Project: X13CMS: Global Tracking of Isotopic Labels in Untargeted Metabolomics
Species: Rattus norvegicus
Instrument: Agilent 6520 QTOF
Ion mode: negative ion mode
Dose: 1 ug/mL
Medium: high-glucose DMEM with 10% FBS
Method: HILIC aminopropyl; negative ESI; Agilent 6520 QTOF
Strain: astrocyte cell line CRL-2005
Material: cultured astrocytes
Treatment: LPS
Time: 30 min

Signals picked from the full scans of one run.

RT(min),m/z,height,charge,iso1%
12.26,371.059,3.2e3,-,-
12.28,152.040,8.5e3,-,-
12.28,221.011,2.2e3,-,-
12.29,213.067,2.2e3,-,-
12.29,303.123,2.2e3,-,-
12.33,361.119,2.2e3,-,-
12.34,99.007,4.5e3,-,-
12.34,227.199,3.7e3,-,-
12.36,211.065,4.2e3,-,-
12.37,219.075,4.5e3,-,-
12.40,95.980,3.4e3,-,-
12.47,243.176,6.0e3,-,-
12.47,213.064,2.4e3,-,-
12.48,220.068,2.3e3,-,-
12.50,271.085,8.0e3,-,-
12.50,229.130,2.7e3,-,-
12.50,346.134,2.3e3,-,-
12.51,157.060,8.1e3,-,-
12.53,185.075,8.6e3,-,-
12.54,257.039,2.2e3,-,-
12.56,156.062,2.6e3,-,-
12.59,214.049,2.5e3,-,-
12.62,350.089,3.0e3,-,-
12.64,190.051,3.4e3,-,-
12.64,224.064,3.4e3,-,-
12.64,177.038,3.2e3,-,-
12.67,316.145,3.9e3,-,-
12.67,305.092,2.7e3,-,-
12.67,323.109,2.3e3,-,-
12.69,281.095,2.4e3,-,-
12.70,132.066,4.8e3,-,-
12.70,357.134,3.0e3,-,-
12.70,194.062,2.4e3,-,-
12.70,829.365,2.4e3,1,33
12.72,436.162,1.0e4,1,20
12.72,513.198,6.0e3,-,-
12.73,102.055,7.4e3,-,-
12.73,676.316,7.0e3,-,-
12.73,282.113,2.4e3,-,-
12.75,105.037,7.5e3,-,-
